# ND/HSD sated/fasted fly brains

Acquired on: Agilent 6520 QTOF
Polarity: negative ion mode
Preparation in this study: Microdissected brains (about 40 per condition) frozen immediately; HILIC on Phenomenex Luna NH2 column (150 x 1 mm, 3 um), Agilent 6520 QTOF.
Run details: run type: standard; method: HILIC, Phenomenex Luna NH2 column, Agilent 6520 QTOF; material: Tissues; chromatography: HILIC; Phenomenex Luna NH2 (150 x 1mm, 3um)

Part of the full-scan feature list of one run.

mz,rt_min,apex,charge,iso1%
210.923,0.17,2.6e3,-,-
288.908,0.34,1.7e3,-,-
337.898,0.34,1.5e3,-,-
270.879,0.47,1.5e3,-,-
247.050,1.04,1.7e3,-,-
968.005,1.19,1.6e3,-,-
288.909,1.22,1.7e3,-,-
292.891,1.24,2.4e3,-,-
248.972,1.29,4.7e3,-,-
210.925,1.29,3.1e3,-,-
285.099,1.29,1.6e3,-,-
234.922,1.29,1.6e3,-,-
336.327,1.70,2.5e4,1,27
402.314,1.70,4.0e3,1,25
426.359,1.72,1.3e4,1,29
366.337,1.72,5.2e3,1,32
242.176,1.72,5.0e3,1,18
396.348,1.72,3.0e3,1,32
428.348,1.72,1.8e3,-,-
59.015,1.74,4.3e3,-,-
356.333,1.74,1.7e3,-,-
210.927,1.82,1.6e3,-,-
233.923,1.84,1.8e3,-,-
292.890,1.85,2.7e3,1,32
288.909,1.87,2.5e3,-,-
232.924,1.89,1.2e4,-,-
286.911,1.89,4.5e3,-,-
156.947,1.89,2.0e3,-,-
234.923,1.90,1.9e3,-,-
249.035,1.90,1.6e3,-,-
141.017,1.92,1.5e3,-,-
310.902,1.94,1.5e3,-,-
599.528,2.04,1.9e3,-,-
242.176,2.07,3.2e3,1,21
367.338,2.12,1.5e3,-,-
253.093,2.20,5.9e3,-,-
267.108,2.20,1.6e3,-,-
336.327,2.22,5.3e4,1,25
366.337,2.22,6.5e3,1,28
356.333,2.22,3.3e3,1,23
308.296,2.27,3.1e3,-,-
205.160,2.40,2.4e3,-,-
212.074,2.40,1.5e3,-,-
186.973,2.45,6.3e3,1,14
173.957,2.45,4.9e3,-,-
174.956,2.45,4.1e3,-,-
168.963,2.45,3.2e3,-,-
123.012,2.45,1.6e3,-,-
172.958,2.47,4.3e4,-,-
154.947,2.47,3.6e4,-,-
136.937,2.47,9.5e3,-,-
232.923,2.47,6.3e3,1,17
155.947,2.47,3.7e3,-,-
292.891,2.49,7.2e3,-,-
352.857,2.49,2.3e3,1,23
254.906,2.49,1.5e3,-,-
996.011,2.50,1.4e4,-,-
999.921,2.50,1.1e4,-,-
1001.919,2.50,1.1e4,1,22
957.969,2.50,8.3e3,-,-
806.988,2.50,3.6e3,1,17
310.901,2.50,3.0e3,1,26
150.934,2.50,2.7e3,-,-
370.867,2.50,2.5e3,1,27
968.000,2.52,4.6e3,-,-
983.994,2.52,2.2e3,1,22
293.891,2.52,1.5e3,-,-
336.898,2.55,3.0e3,-,-
294.890,2.55,1.6e3,-,-
955.972,2.57,2.5e4,1,22
982.992,2.57,8.8e3,-,-
1033.988,2.57,2.2e3,-,-
958.973,2.57,2.0e3,-,-
727.990,2.57,1.6e3,-,-
966.000,2.59,3.2e4,1,69
997.015,2.59,3.0e3,1,28
1000.925,2.59,2.4e3,-,-
258.921,2.59,2.2e3,-,-
1015.984,2.59,2.1e3,-,-
235.181,2.60,3.9e3,-,-
171.138,2.60,1.8e3,-,-
208.097,2.62,3.8e4,1,12
233.154,2.64,1.0e4,-,-
357.117,2.64,1.9e3,-,-
264.160,2.65,1.7e3,-,-
255.088,2.99,4.2e3,1,19
375.131,3.05,3.0e3,-,-
411.107,3.05,2.0e3,1,19
286.910,3.42,1.5e3,-,-
248.972,3.44,4.5e3,-,-
210.922,3.47,1.9e3,-,-
285.102,3.70,1.8e3,-,-
283.264,3.72,1.7e3,-,-
210.920,3.80,1.5e3,-,-
285.099,3.87,1.6e3,-,-
421.226,3.90,9.0e3,1,23
321.212,3.90,1.5e3,1,23
351.220,3.94,1.6e3,-,-
307.195,3.99,2.0e3,1,31
337.206,3.99,1.9e3,-,-
134.047,4.00,2.0e3,-,-
258.923,4.04,1.5e3,-,-
59.015,4.05,3.1e3,-,-
293.179,4.10,4.5e3,1,19
427.126,4.15,4.1e3,-,-
245.043,4.17,2.7e4,-,-
349.205,4.22,2.5e3,1,28
391.017,4.24,4.5e3,-,-
247.041,4.25,1.1e4,-,-
255.231,4.27,2.5e3,-,-
339.199,4.27,2.1e3,1,23
253.082,4.29,5.8e3,1,13
653.301,4.30,1.6e3,1,43
283.068,4.32,2.3e3,-,-
265.148,4.35,5.8e3,1,20
246.047,4.35,2.6e3,-,-
101.025,4.39,1.6e3,-,-
193.053,4.39,1.5e3,-,-
313.040,4.40,3.7e3,-,-
209.067,4.42,4.7e3,-,-
241.073,4.47,1.4e4,1,17
325.184,4.49,5.4e3,-,-
311.168,4.59,4.4e3,1,22
285.099,4.64,1.6e3,-,-
297.151,4.77,2.3e3,1,20
1002.924,4.79,1.8e3,-,-
311.296,4.82,2.1e3,-,-
210.923,5.14,2.3e3,-,-
283.264,5.17,8.9e4,1,19
379.251,5.17,2.9e3,1,31
281.248,5.19,2.0e3,-,-
269.248,5.34,3.4e3,1,18
251.095,5.37,1.1e4,1,15
255.233,5.57,5.9e4,1,18
351.220,5.59,2.0e3,-,-
247.044,5.65,2.7e3,1,16
210.924,5.65,2.6e3,-,-
880.022,5.65,1.9e3,-,-
258.920,5.67,2.2e3,1,19
285.099,5.85,1.9e3,-,-
241.217,5.93,4.8e3,-,-
248.972,6.00,6.6e3,-,-
227.201,6.18,1.2e4,-,-
313.217,6.20,4.2e3,-,-
301.216,6.22,1.6e3,-,-
228.205,6.30,1.9e3,-,-
303.233,6.33,2.4e3,1,24
213.185,6.75,1.9e3,-,-
270.880,6.78,1.7e3,-,-
208.934,6.80,4.4e3,-,-
207.069,6.82,8.3e3,-,-
299.201,6.85,7.7e3,-,-
247.046,6.87,2.0e3,-,-
300.205,6.93,2.2e3,-,-
208.070,6.98,1.9e3,-,-
1040.039,7.18,1.4e4,-,-
199.170,7.20,5.9e3,1,18
956.975,7.28,2.3e3,-,-
1002.922,7.28,1.9e3,-,-
1041.041,7.37,3.3e3,-,-
1000.924,7.37,1.8e3,-,-
968.000,7.37,1.6e3,1,32
210.924,7.43,3.0e3,-,-
132.936,7.47,2.0e3,-,-
292.888,7.47,1.6e3,-,-
119.036,7.48,1.4e4,-,-
336.898,7.62,2.5e3,-,-
174.954,7.65,2.0e3,-,-
247.048,7.65,1.9e3,-,-
176.982,7.65,1.8e3,-,-
176.045,7.70,2.0e3,-,-
249.029,7.75,2.1e3,-,-
283.264,7.77,2.0e3,-,-
293.176,7.82,1.9e3,-,-
258.922,7.85,1.6e3,-,-
208.070,7.85,1.5e3,-,-
285.099,7.92,1.9e3,-,-
156.949,7.92,1.6e3,-,-
175.043,7.93,1.4e4,-,-
292.889,7.93,1.5e3,-,-
313.180,7.95,1.5e3,-,-
119.976,7.97,1.6e3,-,-
171.138,8.02,6.2e3,1,12
237.080,8.05,4.3e3,1,15
258.922,8.12,1.7e3,-,-
176.046,8.20,1.6e3,-,-
258.920,8.33,1.8e3,-,-
174.955,8.35,1.8e3,-,-
156.948,8.38,1.8e3,-,-
157.123,8.40,1.0e4,1,11
174.956,8.52,1.8e3,-,-
1000.924,8.53,1.9e3,-,-
247.048,8.55,2.2e3,-,-
207.011,8.57,5.1e3,1,10
336.898,8.62,2.2e3,-,-
143.108,8.72,3.9e3,1,9
110.976,8.77,1.7e3,-,-
258.921,8.83,1.8e3,-,-
286.911,8.87,2.8e3,-,-
176.982,8.92,1.7e3,-,-
156.949,9.38,1.8e3,-,-
247.047,9.40,2.4e3,-,-
98.952,9.43,1.6e3,-,-
210.924,9.52,2.5e3,-,-
208.934,9.55,4.1e3,-,-
233.045,9.57,1.6e3,-,-
233.924,9.60,1.8e3,-,-
286.911,9.67,4.0e3,-,-
176.982,9.70,2.1e3,-,-
232.924,9.72,1.0e4,-,-
247.045,9.75,2.0e3,1,23
288.908,9.77,2.3e3,-,-
242.175,10.00,6.2e3,1,17
247.045,10.07,1.5e3,-,-
288.908,10.33,1.7e3,-,-
310.899,10.37,1.5e3,-,-
210.919,10.40,1.6e3,-,-
234.922,10.40,1.6e3,-,-
247.044,10.50,1.9e3,-,-
292.890,10.52,2.3e3,-,-
156.949,10.52,2.3e3,-,-
174.954,10.57,2.2e3,-,-
161.010,10.58,2.4e3,-,-
121.030,10.72,1.9e3,-,-
125.043,10.72,1.8e3,-,-
210.920,10.73,1.6e3,-,-
174.954,11.45,1.5e3,-,-
210.921,11.52,1.5e3,-,-
286.907,11.85,1.6e3,-,-
156.953,12.03,2.5e3,-,-
122.967,12.12,2.9e3,-,-
248.970,12.12,2.3e3,-,-
176.983,12.15,8.8e3,-,-
246.898,12.15,1.6e3,-,-
194.939,12.17,3.3e3,-,-
310.882,12.17,1.6e3,-,-
141.016,12.18,2.2e4,-,-
294.902,12.18,3.2e3,-,-
198.964,12.18,2.7e3,-,-
188.938,12.25,7.7e3,-,-
228.931,12.25,2.6e3,-,-
59.015,12.30,6.2e3,-,-
246.979,12.30,2.8e3,-,-
334.895,12.32,1.8e3,-,-
204.968,12.32,1.7e3,-,-
310.884,12.32,1.6e3,-,-
138.943,12.37,2.0e3,-,-
254.959,12.40,2.8e3,-,-
116.963,12.43,4.6e3,-,-
156.952,12.53,2.7e3,-,-
98.952,12.53,2.0e3,-,-
437.086,12.53,1.9e3,1,30
176.928,12.60,1.6e3,-,-
174.951,12.78,1.5e3,-,-
310.885,12.80,1.5e3,-,-
204.912,12.87,2.5e3,-,-
194.941,13.42,2.3e3,-,-
173.957,13.65,2.2e3,-,-
705.990,13.73,3.2e3,-,-
880.023,13.73,2.2e3,-,-
210.917,13.85,1.8e3,-,-
174.954,14.18,2.1e3,-,-
310.899,14.25,1.8e3,-,-
270.880,14.57,1.6e3,-,-
258.921,14.58,1.6e3,-,-
173.957,14.83,3.2e3,-,-
270.880,14.90,1.8e3,-,-
210.918,15.03,2.7e3,-,-
174.956,15.32,2.7e3,-,-
194.939,15.45,1.6e3,-,-
192.902,15.48,1.8e3,-,-
132.936,15.50,2.7e3,-,-
155.948,15.52,1.7e3,-,-
214.911,15.73,1.6e3,-,-
310.901,15.80,3.7e3,-,-
255.232,15.80,1.6e3,-,-
210.921,15.82,2.7e3,-,-
248.972,15.82,2.0e3,-,-
157.122,15.87,1.6e3,-,-
684.081,15.92,3.4e3,1,27
540.053,15.93,1.2e5,1,19
662.100,15.93,7.0e4,1,25
562.034,15.93,1.0e4,1,22
722.036,15.93,2.7e3,-,-
578.009,15.95,1.9e4,1,20
836.063,15.95,1.6e3,1,33
210.924,16.12,2.6e3,-,-
258.921,16.32,2.2e3,1,24
248.972,16.32,1.5e3,-,-
157.123,16.55,2.0e3,-,-
396.865,16.55,1.8e3,-,-
293.890,16.60,1.8e3,-,-
155.946,16.63,1.9e3,-,-
396.867,16.72,1.6e3,-,-
294.890,16.75,1.5e3,-,-
232.924,16.97,2.7e4,-,-
288.909,16.97,5.1e3,-,-
293.891,16.97,2.0e3,-,-
156.946,16.97,1.9e3,-,-
274.880,16.97,1.6e3,-,-
155.947,16.98,2.0e3,-,-
287.912,17.00,2.0e3,-,-
292.891,17.02,8.4e3,-,-
294.889,17.05,1.6e3,1,29
233.924,17.18,4.5e3,-,-
310.902,17.20,5.3e3,-,-
234.922,17.20,3.8e3,-,-
286.912,17.23,1.1e4,-,-
364.889,17.23,4.9e3,-,-
136.937,17.23,4.7e3,-,-
210.926,17.23,3.3e3,-,-
366.886,17.23,2.4e3,1,24
208.934,17.25,5.7e3,-,-
214.914,17.25,2.3e3,-,-
150.936,17.25,1.5e3,-,-
116.962,17.27,1.6e3,-,-
196.905,17.27,1.6e3,-,-
294.889,17.38,1.5e3,-,-
210.929,17.48,3.2e3,-,-
258.921,17.67,2.9e3,-,-
1041.038,17.77,1.9e3,1,21
880.021,17.77,1.8e3,-,-
258.923,17.93,3.2e3,-,-
287.911,17.95,1.9e3,-,-
294.889,18.28,1.5e3,-,-
234.923,18.37,3.2e3,1,16
214.916,18.55,1.7e3,-,-
306.077,18.60,3.2e3,1,18
258.921,18.63,4.3e3,-,-
294.887,18.65,1.7e3,-,-
534.809,18.70,5.3e3,1,46
293.891,18.70,1.7e3,-,-
473.846,18.72,2.9e3,-,-
248.973,18.73,6.1e3,-,-
476.840,18.73,3.0e3,-,-
370.866,18.73,2.8e3,1,34
594.776,18.73,1.7e3,-,-
329.030,18.75,2.1e4,1,13
456.832,18.75,4.0e3,1,48
338.897,18.75,2.1e3,-,-
552.818,18.75,1.8e3,1,49
291.084,18.77,5.7e4,1,12
396.865,18.77,1.2e4,1,34
335.902,18.77,2.8e3,-,-
351.012,18.78,2.3e3,1,22
578.815,18.80,2.4e3,-,-
313.053,18.80,2.1e3,1,35
116.963,18.80,1.8e3,-,-
315.045,18.80,1.8e3,-,-
430.834,18.80,1.6e3,-,-
474.842,18.82,1.1e4,-,-
337.898,18.82,3.0e3,-,-
412.824,18.83,2.9e3,-,-
518.849,18.83,2.6e3,1,43
344.005,18.85,1.2e4,1,13
395.869,18.85,3.3e3,-,-
414.874,18.85,3.1e3,-,-
370.868,18.85,2.8e3,-,-
475.842,18.87,4.5e3,-,-
352.858,18.87,2.9e3,-,-
336.898,18.88,1.1e4,-,-
121.030,18.88,4.1e3,-,-
274.881,18.88,1.8e3,-,-
312.905,18.88,1.5e3,-,-
440.872,18.90,1.6e3,-,-
155.960,18.95,2.1e3,-,-
174.966,18.98,2.1e3,-,-
139.009,18.98,1.8e3,-,-
119.036,19.03,7.3e3,-,-
175.058,19.03,3.7e3,-,-
133.028,19.05,5.4e4,1,5
137.042,19.05,2.0e4,-,-
172.973,19.05,1.9e4,-,-
115.018,19.05,1.3e4,1,7
241.015,19.05,5.1e3,-,-
275.036,19.05,2.5e3,-,-
279.051,19.05,2.1e3,-,-
207.084,19.05,1.8e3,-,-
572.089,19.07,3.3e3,1,20
71.027,19.07,2.4e3,-,-
237.002,19.08,1.3e4,1,13
314.979,19.08,9.5e3,1,16
236.006,19.08,3.8e3,-,-
318.993,19.08,3.4e3,-,-
136.950,19.08,3.4e3,-,-
198.969,19.08,1.8e3,-,-
540.934,19.10,1.5e3,-,-
402.038,19.12,1.8e3,-,-
390.999,19.12,1.5e3,-,-
521.109,19.13,4.2e3,1,22
392.959,19.13,2.6e3,-,-
328.971,19.13,2.0e3,-,-
482.924,19.13,1.7e3,-,-
459.035,19.15,9.9e3,1,16
404.942,19.15,3.7e3,-,-
327.968,19.15,2.1e3,-,-
371.022,19.15,2.1e3,-,-
437.061,19.15,2.0e3,-,-
489.047,19.17,8.5e3,-,-
385.972,19.17,2.2e3,-,-
